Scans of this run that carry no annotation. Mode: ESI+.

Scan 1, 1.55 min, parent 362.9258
[110.070:100]; [223.155:52]; [97.100:40]; [111.074:34]; [157.082:34]; [109.099:33]; [182.059:27]; [173.080:24]; [341.170:24]; [138.069:22]; [164.917:21]; [116.086:21]; [160.101:20]; [341.302:20]

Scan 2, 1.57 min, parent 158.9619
[130.063:100]; [144.080:45]; [117.066:21]; [115.053:18]; [121.088:12]; [105.047:11]; [111.096:10]; [101.057:9]; [104.048:9]; [155.059:9]; [110.095:9]; [128.050:9]; [155.076:9]; [103.053:8]

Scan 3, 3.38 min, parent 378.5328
[116.070:100]; [261.126:94]; [233.128:71]; [376.192:61]; [110.068:40]; [129.102:33]; [219.054:31]; [375.214:27]; [136.074:24]; [229.099:24]; [322.104:24]; [303.701:23]; [343.181:22]; [183.150:20]

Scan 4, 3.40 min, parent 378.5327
[116.069:100]; [376.187:69]; [110.070:68]; [233.128:68]; [261.124:68]; [129.100:60]; [338.038:44]; [280.145:37]; [355.182:36]; [315.041:36]; [350.671:36]; [228.144:35]; [293.184:35]; [279.134:34]

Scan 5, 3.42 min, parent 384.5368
[378.867:100]; [363.178:81]; [217.118:61]; [315.152:52]; [379.201:37]; [259.135:31]; [266.125:28]; [270.817:27]; [296.160:25]; [314.171:24]; [363.679:24]; [101.069:24]; [110.070:22]; [372.858:13]

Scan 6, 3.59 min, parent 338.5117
[244.166:100]; [110.070:54]; [226.128:31]; [240.126:30]; [147.112:28]; [129.101:23]; [217.133:17]; [312.152:16]; [274.153:15]; [298.155:15]; [266.161:13]; [226.155:12]; [130.085:12]; [245.169:12]

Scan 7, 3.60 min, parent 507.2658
[507.265:100]; [244.165:9]; [110.069:8]; [129.101:8]; [245.170:3]; [438.733:3]; [434.212:2]; [266.159:2]; [371.688:2]; [505.262:2]; [386.188:2]; [226.154:2]; [420.213:2]; [504.898:2]

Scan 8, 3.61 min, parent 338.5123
[244.165:100]; [110.070:55]; [226.128:29]; [147.111:25]; [129.101:25]; [240.126:24]; [312.152:19]; [217.133:16]; [130.085:15]; [104.051:13]; [274.153:12]; [298.154:12]; [266.161:12]; [226.154:11]

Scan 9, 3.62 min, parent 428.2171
[422.214:100]; [380.172:56]; [217.118:33]; [314.171:26]; [380.674:24]; [422.882:23]; [269.105:12]; [296.161:11]; [428.220:11]; [381.172:9]; [397.166:8]; [356.178:7]; [366.174:7]; [302.145:7]

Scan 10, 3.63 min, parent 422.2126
[149.022:100]; [127.147:42]; [422.216:20]; [217.119:16]; [167.033:16]; [213.122:15]; [338.846:15]; [129.101:11]; [213.158:11]; [110.069:10]; [262.121:9]; [371.196:9]; [419.714:9]; [412.221:9]

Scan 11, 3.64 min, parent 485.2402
[110.069:100]; [217.117:90]; [380.174:90]; [302.145:81]; [485.238:76]; [213.123:71]; [325.162:67]; [129.101:62]; [167.084:60]; [405.726:57]; [183.150:52]; [263.103:52]; [135.025:47]; [199.105:46]

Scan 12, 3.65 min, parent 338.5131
[244.165:100]; [110.070:49]; [226.128:31]; [129.101:29]; [147.112:23]; [240.126:19]; [274.152:18]; [312.152:17]; [217.133:15]; [245.168:14]; [226.155:13]; [245.129:12]; [130.085:11]; [104.051:11]

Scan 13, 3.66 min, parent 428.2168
[422.214:100]; [380.172:42]; [217.118:32]; [422.882:22]; [314.171:21]; [380.673:12]; [356.181:11]; [428.217:10]; [423.215:10]; [269.106:9]; [296.161:9]; [314.832:8]; [366.175:6]; [101.069:6]

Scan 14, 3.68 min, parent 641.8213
[641.824:100]; [314.171:64]; [217.117:20]; [269.107:15]; [315.174:14]; [485.240:12]; [397.166:11]; [380.171:11]; [534.265:9]; [363.176:8]; [485.747:7]; [533.766:7]; [380.676:7]; [471.241:4]

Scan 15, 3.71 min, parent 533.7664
[213.120:100]; [110.070:91]; [244.166:58]; [391.210:53]; [201.125:51]; [266.123:43]; [136.073:42]; [419.709:42]; [226.155:39]; [368.229:37]; [143.118:36]; [145.045:35]; [149.019:35]; [169.098:34]

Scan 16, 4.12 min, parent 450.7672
[450.768:100]; [185.165:16]; [213.123:14]; [129.100:9]; [110.069:9]; [371.213:7]; [447.259:6]; [266.162:6]; [424.242:6]; [213.160:5]; [211.143:5]; [397.729:4]; [355.713:4]; [240.138:4]

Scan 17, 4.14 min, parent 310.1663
[244.165:100]; [104.051:88]; [147.112:23]; [217.133:22]; [129.101:19]; [120.079:19]; [245.129:16]; [245.169:12]; [226.154:11]; [130.085:9]; [245.149:9]; [286.166:6]; [116.069:6]; [251.120:5]

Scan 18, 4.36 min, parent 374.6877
[244.165:100]; [167.081:67]; [233.095:38]; [185.092:33]; [217.133:21]; [147.111:18]; [245.149:14]; [129.101:13]; [245.168:12]; [215.085:12]; [226.155:12]; [245.129:11]; [102.053:10]; [104.051:9]

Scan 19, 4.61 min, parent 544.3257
[409.292:100]; [544.327:97]; [466.349:44]; [367.270:35]; [99.090:29]; [410.294:28]; [467.354:13]; [500.337:9]; [212.175:9]; [181.144:8]; [126.100:8]; [215.133:7]; [368.271:7]; [449.323:6]

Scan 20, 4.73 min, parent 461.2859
[427.302:100]; [409.292:45]; [99.090:36]; [459.328:28]; [428.305:26]; [110.070:24]; [251.150:17]; [367.271:17]; [223.155:16]; [128.106:13]; [410.294:11]; [142.096:9]; [100.074:9]; [141.112:9]

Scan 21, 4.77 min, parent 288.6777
[110.070:100]; [116.069:72]; [223.155:37]; [251.150:32]; [178.134:14]; [131.067:6]; [130.064:6]; [224.158:5]; [111.072:5]; [117.072:5]; [252.153:5]; [138.065:5]; [206.128:4]; [154.086:3]

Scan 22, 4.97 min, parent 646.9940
[428.213:100]; [646.997:55]; [558.781:31]; [616.832:27]; [643.833:26]; [323.171:25]; [331.162:25]; [419.717:24]; [429.217:23]; [120.079:22]; [644.335:18]; [617.331:17]; [559.281:15]; [536.611:15]

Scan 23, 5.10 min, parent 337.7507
[134.095:100]; [213.159:42]; [223.160:34]; [312.228:33]; [110.070:24]; [237.159:22]; [202.192:19]; [185.165:19]; [116.069:17]; [293.703:16]; [251.152:14]; [135.099:12]; [215.139:8]; [237.134:7]

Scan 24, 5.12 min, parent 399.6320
[116.069:100]; [393.962:92]; [129.101:37]; [388.289:27]; [394.292:24]; [120.078:21]; [229.154:21]; [387.954:18]; [324.236:16]; [217.132:14]; [251.121:13]; [396.242:12]; [183.148:12]; [213.124:12]

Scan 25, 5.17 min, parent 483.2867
[215.139:100]; [211.144:13]; [216.142:10]; [474.282:10]; [316.186:9]; [183.149:8]; [417.739:6]; [483.287:6]; [308.197:5]; [474.783:5]; [376.222:3]; [424.747:3]; [481.313:3]; [367.215:3]

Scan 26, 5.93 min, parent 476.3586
[237.160:100]; [139.085:64]; [238.163:18]; [116.069:7]; [140.089:6]; [474.343:6]; [456.246:5]; [229.154:4]; [136.074:4]; [474.257:3]; [245.127:2]; [140.069:2]; [213.123:2]

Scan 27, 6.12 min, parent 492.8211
[116.069:100]; [492.822:71]; [330.221:30]; [316.224:24]; [435.290:21]; [260.182:15]; [435.792:11]; [330.723:10]; [316.725:7]; [183.149:7]; [378.749:7]; [421.294:6]; [491.305:6]; [211.144:6]

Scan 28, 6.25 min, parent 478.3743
[193.170:100]; [478.374:62]; [194.173:12]; [136.098:9]; [210.196:7]; [110.095:6]; [128.106:4]; [323.282:4]; [113.106:3]; [96.079:3]; [116.068:3]; [191.153:2]; [381.284:2]; [137.103:2]

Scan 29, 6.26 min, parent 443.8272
[326.244:100]; [213.159:81]; [134.095:65]; [142.085:61]; [374.243:53]; [443.829:35]; [312.228:34]; [188.175:25]; [350.245:24]; [114.089:22]; [185.165:20]; [427.301:19]; [327.246:18]; [425.311:14]

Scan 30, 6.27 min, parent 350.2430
[348.149:100]; [232.098:27]; [129.100:27]; [116.069:25]; [347.141:18]; [231.091:17]; [134.095:14]; [213.160:14]; [346.155:10]; [256.100:9]; [312.230:9]; [192.084:8]; [154.088:8]; [326.244:7]

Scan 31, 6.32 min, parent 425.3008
[134.095:100]; [381.251:67]; [324.709:65]; [374.243:63]; [244.167:61]; [202.191:43]; [381.753:30]; [325.211:25]; [142.085:24]; [375.246:14]; [425.301:13]; [261.159:12]; [233.165:12]; [190.086:11]

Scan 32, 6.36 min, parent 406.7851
[142.085:100]; [114.090:61]; [227.175:30]; [388.259:11]; [303.170:7]; [134.095:6]; [143.088:5]; [115.093:5]; [340.259:4]; [312.225:4]; [129.101:4]; [162.092:4]; [228.180:3]; [131.116:3]

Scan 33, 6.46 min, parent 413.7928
[142.085:100]; [114.090:47]; [100.110:42]; [371.267:30]; [314.725:23]; [134.095:20]; [202.191:19]; [234.183:18]; [227.175:13]; [371.768:13]; [255.170:13]; [354.275:8]; [315.227:8]; [340.259:8]

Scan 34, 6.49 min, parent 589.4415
[142.085:100]; [229.154:65]; [114.090:64]; [409.293:34]; [244.130:34]; [326.206:30]; [227.176:20]; [116.069:19]; [276.710:17]; [388.257:17]; [215.137:16]; [326.240:16]; [230.114:16]; [183.149:14]

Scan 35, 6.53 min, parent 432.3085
[142.085:100]; [388.259:87]; [134.095:81]; [331.717:48]; [251.175:45]; [114.090:43]; [202.191:36]; [388.761:28]; [332.219:20]; [389.262:14]; [255.170:13]; [432.309:11]; [227.175:11]; [275.175:10]

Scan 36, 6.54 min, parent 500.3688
[399.778:100]; [319.236:91]; [456.320:73]; [400.280:49]; [326.244:44]; [202.191:41]; [312.228:35]; [456.821:35]; [319.738:31]; [213.160:26]; [500.370:24]; [134.095:21]; [411.296:16]; [142.085:15]

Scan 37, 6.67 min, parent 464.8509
[364.259:100]; [283.717:100]; [420.802:87]; [340.259:77]; [227.175:68]; [142.085:61]; [202.191:50]; [421.303:41]; [364.761:40]; [284.219:33]; [134.095:33]; [326.243:29]; [453.343:28]; [114.090:20]

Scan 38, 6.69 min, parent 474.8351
[374.243:100]; [134.095:73]; [142.085:67]; [326.243:59]; [430.786:38]; [291.715:36]; [202.191:35]; [372.257:30]; [114.090:27]; [428.799:22]; [235.173:21]; [213.159:19]; [375.246:18]; [431.287:18]

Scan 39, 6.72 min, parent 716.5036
[326.243:100]; [213.159:33]; [142.085:33]; [425.312:25]; [312.228:24]; [327.247:19]; [114.090:16]; [586.395:16]; [185.164:11]; [229.154:10]; [244.131:9]; [699.482:8]; [587.397:8]; [215.138:7]

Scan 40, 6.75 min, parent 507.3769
[406.786:100]; [326.244:99]; [463.327:68]; [269.702:59]; [407.287:47]; [213.159:40]; [202.191:38]; [326.745:38]; [463.829:38]; [425.312:34]; [142.085:25]; [507.378:20]; [270.203:19]; [312.228:17]

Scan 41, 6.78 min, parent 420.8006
[409.292:100]; [410.294:27]; [367.270:24]; [99.090:22]; [149.022:21]; [417.805:20]; [418.304:18]; [128.105:9]; [141.112:8]; [134.096:6]; [410.846:6]; [212.174:6]; [142.084:6]; [131.117:6]

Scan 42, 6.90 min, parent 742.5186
[380.254:100]; [168.102:34]; [541.338:21]; [381.257:20]; [281.185:16]; [742.522:13]; [267.170:12]; [654.422:9]; [542.341:7]; [244.132:7]; [140.105:6]; [239.175:5]; [169.105:4]; [655.427:3]

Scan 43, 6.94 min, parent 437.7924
[301.153:100]; [213.160:93]; [128.105:83]; [116.069:60]; [142.084:51]; [269.700:46]; [326.242:42]; [269.188:39]; [134.095:39]; [157.082:38]; [279.171:38]; [229.152:35]; [114.089:33]; [353.234:31]

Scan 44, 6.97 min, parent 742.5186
[281.186:100]; [168.102:54]; [541.339:35]; [380.254:34]; [742.523:16]; [282.188:15]; [140.106:14]; [542.341:12]; [654.421:11]; [381.257:7]; [244.132:7]; [169.104:4]; [363.276:4]; [655.426:4]

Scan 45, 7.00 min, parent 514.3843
[326.243:100]; [333.252:81]; [142.085:79]; [413.793:75]; [276.710:53]; [202.191:41]; [340.259:40]; [470.336:38]; [414.295:33]; [333.753:32]; [213.160:31]; [439.327:26]; [220.167:23]; [114.090:21]

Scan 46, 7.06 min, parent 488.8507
[388.260:100]; [307.718:81]; [444.801:58]; [251.176:40]; [142.085:36]; [388.761:32]; [202.190:30]; [445.303:29]; [308.219:24]; [134.095:23]; [389.261:14]; [114.090:13]; [488.853:13]; [148.111:10]

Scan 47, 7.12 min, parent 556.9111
[456.320:100]; [326.243:99]; [425.311:94]; [375.777:91]; [456.821:62]; [213.159:61]; [512.862:52]; [202.191:49]; [142.085:47]; [376.279:40]; [312.227:39]; [513.363:32]; [556.912:28]; [426.314:26]

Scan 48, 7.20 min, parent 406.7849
[134.095:100]; [213.159:98]; [269.702:94]; [326.243:74]; [350.244:67]; [312.228:51]; [142.085:46]; [400.834:41]; [154.086:40]; [406.785:37]; [199.161:37]; [171.149:33]; [270.203:26]; [244.131:25]

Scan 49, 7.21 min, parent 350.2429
[213.159:100]; [134.095:91]; [199.163:78]; [326.244:56]; [312.229:45]; [142.085:35]; [185.165:29]; [269.701:25]; [135.098:23]; [234.149:22]; [114.091:17]; [128.106:17]; [220.168:14]; [313.229:12]

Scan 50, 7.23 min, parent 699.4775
[326.244:100]; [699.480:38]; [142.085:32]; [213.159:26]; [134.095:21]; [374.244:20]; [196.133:18]; [327.247:16]; [114.089:15]; [473.274:14]; [409.289:11]; [162.091:10]; [190.087:9]; [439.329:9]

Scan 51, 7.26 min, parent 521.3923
[142.085:100]; [340.259:66]; [420.801:35]; [114.089:30]; [227.175:25]; [453.343:21]; [477.343:19]; [202.191:18]; [421.303:17]; [283.718:12]; [255.170:12]; [326.243:11]; [341.262:11]; [340.760:10]

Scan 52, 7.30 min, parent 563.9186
[326.243:100]; [439.327:35]; [327.246:17]; [213.159:16]; [142.085:12]; [382.786:11]; [440.331:10]; [463.329:9]; [202.191:8]; [463.829:5]; [383.287:5]; [196.133:4]; [185.164:4]; [519.870:4]

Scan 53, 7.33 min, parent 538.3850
[142.085:100]; [374.243:98]; [437.794:91]; [357.251:85]; [134.095:63]; [494.336:55]; [438.295:51]; [202.191:51]; [300.710:42]; [213.159:40]; [357.754:36]; [340.259:35]; [388.259:32]; [494.837:31]

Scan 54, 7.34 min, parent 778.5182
[374.243:100]; [487.327:62]; [375.247:23]; [261.159:21]; [488.330:19]; [134.095:17]; [233.164:16]; [196.133:14]; [142.085:9]; [648.412:8]; [376.250:4]; [114.089:3]; [489.335:3]; [409.291:2]

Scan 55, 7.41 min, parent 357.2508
[326.243:100]; [220.167:98]; [276.710:68]; [134.095:53]; [196.133:29]; [277.210:24]; [150.128:22]; [213.159:22]; [327.246:15]; [142.085:12]; [114.090:12]; [185.164:11]; [164.127:8]; [135.099:5]

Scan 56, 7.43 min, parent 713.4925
[326.244:100]; [439.327:37]; [244.133:31]; [713.494:29]; [196.133:23]; [327.247:18]; [213.160:17]; [552.411:11]; [440.330:10]; [142.085:9]; [185.165:8]; [388.259:6]; [245.135:4]; [227.175:4]

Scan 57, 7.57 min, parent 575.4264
[142.085:100]; [114.090:64]; [213.160:59]; [326.244:21]; [374.243:19]; [143.088:11]; [340.259:11]; [255.169:10]; [327.248:8]; [185.165:8]; [227.175:8]; [214.163:7]; [115.093:6]; [390.297:6]

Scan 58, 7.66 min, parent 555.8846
[171.113:100]; [326.244:73]; [142.085:67]; [114.090:45]; [154.085:35]; [439.327:25]; [309.142:25]; [172.116:19]; [229.156:19]; [213.159:18]; [134.095:17]; [133.085:16]; [340.259:15]; [245.114:14]

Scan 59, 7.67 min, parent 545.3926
[142.085:100]; [444.800:54]; [541.839:46]; [134.095:39]; [542.340:39]; [202.192:38]; [114.090:29]; [501.345:28]; [409.293:28]; [364.258:26]; [445.301:22]; [501.844:19]; [307.716:18]; [255.171:18]

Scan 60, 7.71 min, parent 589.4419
[142.085:100]; [114.090:58]; [388.259:14]; [227.176:12]; [303.171:10]; [143.088:8]; [326.243:7]; [134.095:5]; [501.343:4]; [190.086:3]; [389.263:3]; [244.131:3]; [374.243:3]; [115.093:3]

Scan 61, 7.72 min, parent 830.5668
[326.243:100]; [425.311:89]; [439.328:57]; [538.395:52]; [312.227:38]; [213.159:30]; [426.314:22]; [327.246:20]; [539.399:19]; [440.331:19]; [196.133:17]; [185.165:16]; [142.085:12]; [552.414:9]

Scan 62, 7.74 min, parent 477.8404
[380.254:100]; [168.102:79]; [374.244:72]; [213.159:37]; [134.095:33]; [142.085:30]; [140.106:23]; [381.257:22]; [267.170:21]; [375.247:15]; [190.086:13]; [114.090:11]; [326.243:10]; [261.160:10]

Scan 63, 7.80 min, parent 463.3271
[326.243:100]; [213.159:31]; [406.786:22]; [142.085:21]; [463.328:19]; [269.702:19]; [312.228:18]; [134.095:17]; [327.248:17]; [407.287:12]; [326.746:11]; [185.165:10]; [425.312:10]; [244.132:10]

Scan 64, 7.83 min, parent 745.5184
[142.085:100]; [453.344:49]; [340.259:40]; [114.090:35]; [255.170:28]; [227.175:15]; [454.346:12]; [196.133:8]; [341.263:7]; [143.088:6]; [614.428:4]; [256.173:4]; [115.094:3]; [228.179:2]

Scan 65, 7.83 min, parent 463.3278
[326.244:100]; [142.086:46]; [134.095:37]; [312.228:28]; [213.159:27]; [114.089:20]; [399.780:16]; [269.702:15]; [327.246:14]; [439.328:14]; [220.168:14]; [463.328:14]; [406.785:13]; [131.117:13]

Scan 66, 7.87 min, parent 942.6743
[326.243:100]; [439.328:59]; [425.312:45]; [312.228:45]; [142.085:29]; [651.480:28]; [538.397:27]; [327.247:21]; [196.133:17]; [440.331:16]; [213.159:14]; [423.297:12]; [313.230:10]; [426.313:10]

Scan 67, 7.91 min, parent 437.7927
[142.085:100]; [434.227:80]; [134.095:74]; [168.102:65]; [300.710:44]; [281.187:43]; [381.252:42]; [291.168:38]; [244.167:38]; [114.090:38]; [374.243:29]; [437.796:27]; [433.352:27]; [213.160:27]

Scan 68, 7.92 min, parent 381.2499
[300.711:100]; [134.094:72]; [374.243:64]; [244.167:59]; [375.247:29]; [168.103:26]; [244.129:24]; [157.082:21]; [254.196:20]; [301.213:20]; [128.107:19]; [233.164:19]; [196.133:16]; [142.085:15]

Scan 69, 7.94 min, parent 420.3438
[411.340:100]; [411.841:44]; [389.327:21]; [389.829:13]; [412.342:11]; [134.095:10]; [149.022:10]; [402.827:7]; [95.084:7]; [142.085:7]; [393.820:6]; [420.345:6]; [326.243:5]; [352.303:5]

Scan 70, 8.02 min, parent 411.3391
[326.243:100]; [269.703:80]; [134.095:79]; [276.709:71]; [142.085:69]; [333.252:55]; [213.161:51]; [220.167:45]; [114.090:32]; [277.210:28]; [350.243:22]; [293.188:21]; [327.249:20]; [185.162:20]

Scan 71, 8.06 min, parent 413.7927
[333.251:100]; [276.710:98]; [326.244:69]; [220.168:57]; [333.753:37]; [142.085:34]; [134.095:33]; [277.211:31]; [413.794:23]; [213.159:20]; [114.090:16]; [196.133:13]; [327.246:12]; [185.164:11]

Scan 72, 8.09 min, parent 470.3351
[142.085:100]; [326.243:84]; [333.252:45]; [213.160:41]; [114.090:40]; [413.794:39]; [276.709:37]; [470.336:36]; [340.259:28]; [255.170:20]; [333.754:19]; [439.328:18]; [134.095:17]; [227.175:17]

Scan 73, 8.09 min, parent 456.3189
[388.259:100]; [307.717:81]; [142.085:51]; [251.175:44]; [134.095:39]; [388.761:37]; [375.778:32]; [281.185:25]; [326.244:24]; [308.217:24]; [168.101:23]; [213.159:19]; [444.803:19]; [456.320:18]

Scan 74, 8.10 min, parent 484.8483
[281.186:100]; [168.102:89]; [142.085:55]; [140.106:31]; [326.243:25]; [114.090:20]; [213.160:18]; [282.189:15]; [227.175:10]; [374.244:10]; [394.271:10]; [380.253:9]; [169.105:8]; [199.180:6]

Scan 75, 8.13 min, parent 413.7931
[142.085:100]; [119.084:99]; [333.252:73]; [276.708:61]; [326.243:48]; [220.168:46]; [333.753:43]; [134.095:41]; [114.090:34]; [332.244:33]; [277.211:22]; [275.702:18]; [135.081:16]; [413.794:16]

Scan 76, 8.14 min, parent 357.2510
[357.254:100]; [220.168:47]; [326.243:41]; [276.711:25]; [134.096:22]; [254.247:12]; [213.161:11]; [196.134:9]; [277.210:7]; [114.089:7]; [144.064:7]; [327.252:6]; [219.148:5]; [142.085:5]

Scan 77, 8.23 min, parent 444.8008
[142.085:100]; [441.297:54]; [114.089:54]; [388.260:44]; [134.095:40]; [168.101:39]; [182.118:38]; [326.245:36]; [295.202:34]; [388.759:22]; [433.353:20]; [102.067:19]; [307.718:16]; [442.325:16]

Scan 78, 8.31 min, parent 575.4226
[151.085:100]; [213.160:55]; [142.085:51]; [326.243:44]; [133.085:42]; [114.090:41]; [102.066:23]; [185.166:21]; [134.094:18]; [177.111:16]; [124.079:16]; [312.230:16]; [425.312:15]; [327.247:14]

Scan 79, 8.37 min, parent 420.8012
[410.332:100]; [410.834:47]; [388.320:26]; [388.821:14]; [142.085:13]; [411.335:13]; [373.805:8]; [149.022:8]; [340.260:7]; [283.718:6]; [389.322:6]; [401.822:5]; [351.294:5]; [134.095:4]

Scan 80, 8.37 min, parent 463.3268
[326.245:100]; [382.786:81]; [142.086:69]; [154.085:64]; [463.328:61]; [383.288:49]; [213.160:45]; [425.312:38]; [326.745:34]; [312.227:30]; [269.701:29]; [319.237:29]; [134.096:23]; [114.090:21]

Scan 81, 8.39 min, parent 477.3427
[142.085:100]; [327.247:72]; [326.242:59]; [114.091:42]; [134.095:38]; [407.787:37]; [227.175:28]; [133.085:26]; [340.259:23]; [326.745:22]; [333.252:22]; [213.160:21]; [408.288:20]; [131.087:20]

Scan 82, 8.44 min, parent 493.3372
[168.102:100]; [142.085:69]; [140.106:55]; [114.090:50]; [281.186:44]; [380.253:28]; [196.133:24]; [493.339:22]; [340.260:20]; [255.170:20]; [134.095:14]; [169.105:9]; [227.175:8]; [374.243:8]

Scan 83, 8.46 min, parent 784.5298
[380.254:100]; [493.339:69]; [168.102:37]; [381.258:21]; [281.186:21]; [494.341:18]; [267.170:12]; [196.133:9]; [140.106:7]; [654.421:7]; [239.175:5]; [394.269:4]; [282.188:4]; [495.344:4]

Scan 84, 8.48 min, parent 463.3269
[326.243:100]; [276.709:52]; [142.085:47]; [463.327:47]; [382.785:33]; [213.159:31]; [134.095:25]; [439.326:24]; [114.089:18]; [185.164:17]; [327.246:17]; [383.288:16]; [220.167:13]; [244.132:13]

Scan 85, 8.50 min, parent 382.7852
[276.709:100]; [168.101:91]; [326.244:88]; [142.084:83]; [141.111:64]; [380.253:61]; [220.169:58]; [140.105:56]; [349.275:54]; [114.090:54]; [128.105:52]; [185.165:48]; [327.245:45]; [254.200:35]

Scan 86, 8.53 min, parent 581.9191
[151.085:100]; [326.244:52]; [439.328:15]; [133.085:12]; [552.411:11]; [142.085:11]; [327.247:11]; [152.089:9]; [213.160:8]; [380.254:6]; [102.066:6]; [196.134:6]; [124.079:5]; [177.113:5]

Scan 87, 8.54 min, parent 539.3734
[281.186:100]; [326.244:90]; [168.102:73]; [133.084:58]; [142.085:48]; [151.086:44]; [213.160:37]; [439.327:35]; [177.112:30]; [539.373:29]; [282.188:22]; [102.066:22]; [114.090:21]; [394.268:21]

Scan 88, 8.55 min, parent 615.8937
[615.895:100]; [133.085:51]; [177.112:28]; [326.244:17]; [131.087:17]; [146.092:17]; [102.065:15]; [124.078:14]; [153.101:14]; [268.166:13]; [109.074:11]; [381.250:10]; [197.127:10]; [601.897:9]

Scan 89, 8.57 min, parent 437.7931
[142.085:100]; [290.724:72]; [134.095:69]; [100.110:67]; [371.265:53]; [357.252:51]; [114.090:50]; [371.770:45]; [300.711:45]; [244.167:40]; [234.184:37]; [255.170:35]; [291.225:34]; [374.242:26]

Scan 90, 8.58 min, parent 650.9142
[338.208:100]; [133.085:74]; [451.292:66]; [239.139:63]; [286.176:46]; [177.113:35]; [357.213:33]; [564.376:32]; [168.104:30]; [310.213:27]; [452.292:24]; [124.079:20]; [146.093:19]; [456.280:19]

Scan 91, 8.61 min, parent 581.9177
[133.085:100]; [142.085:74]; [326.243:66]; [168.103:47]; [102.065:45]; [151.086:41]; [177.113:37]; [380.253:35]; [114.090:34]; [124.079:30]; [213.160:27]; [425.313:23]; [109.074:22]; [131.088:21]

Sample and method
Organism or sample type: Xenorhabdus
MS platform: impact
Study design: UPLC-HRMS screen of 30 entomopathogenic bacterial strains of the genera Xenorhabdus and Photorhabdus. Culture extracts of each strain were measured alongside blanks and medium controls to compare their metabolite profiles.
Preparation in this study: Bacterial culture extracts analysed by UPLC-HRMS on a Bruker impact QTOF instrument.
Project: Xenorhabdus Photorhabdus GoetheUni
